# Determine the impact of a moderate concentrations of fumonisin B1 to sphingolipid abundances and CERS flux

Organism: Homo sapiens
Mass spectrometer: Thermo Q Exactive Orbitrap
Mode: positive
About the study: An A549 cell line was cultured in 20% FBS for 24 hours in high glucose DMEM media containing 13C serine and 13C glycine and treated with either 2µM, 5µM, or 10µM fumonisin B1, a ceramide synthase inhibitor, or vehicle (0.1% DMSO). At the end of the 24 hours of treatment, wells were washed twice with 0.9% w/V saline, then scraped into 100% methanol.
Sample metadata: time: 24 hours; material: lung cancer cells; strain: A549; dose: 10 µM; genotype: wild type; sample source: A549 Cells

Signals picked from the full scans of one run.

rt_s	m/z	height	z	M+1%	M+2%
735	1633.609	5.9e5	-	-	-
735	1434.092	5.5e5	-	-	-
735	835.488	5.0e5	1	85	-
736	1532.197	1.3e6	1	71	-
736	1636.619	1.3e6	1	65	-
736	1454.097	1.2e6	1	81	64
736	810.656	1.1e6	-	-	-
736	1513.142	1.0e6	-	-	-
736	1462.121	9.6e5	1	110	83
736	797.653	9.5e5	1	59	-
736	339.289	7.1e5	-	-	-
736	1520.200	6.3e5	1	95	43
736	1427.066	4.9e5	-	-	-
736	1447.093	4.7e5	-	-	-
736	539.498	4.1e5	-	-	-
736	503.432	3.9e5	-	-	-
736	462.298	3.4e5	-	-	-
736	596.470	3.2e5	-	-	-
736	1490.190	7.6e5	1	95	-
736	846.621	5.7e5	-	-	-
736	802.575	4.8e5	-	-	-
736	1439.786	3.7e5	-	-	-
736	852.515	3.5e5	-	-	-
736	1527.157	3.3e5	-	-	-
736	601.487	2.7e5	-	-	-
737	827.665	1.4e6	1	39	-
737	884.615	1.1e6	1	57	-
737	808.622	9.1e5	1	45	-
737	1472.145	4.2e5	-	-	-
737	1502.153	6.9e5	1	96	-
737	784.561	6.3e5	1	76	-
737	705.615	4.3e5	-	-	-
738	1492.206	1.7e6	1	84	43
738	531.463	7.6e5	-	-	-
738	1496.959	4.7e5	-	-	-
738	563.540	1.1e6	1	50	-
738	1546.218	5.7e5	-	-	-
738	489.416	4.8e5	-	-	-
738	793.555	4.6e5	-	-	-
738	784.623	4.6e5	-	-	-
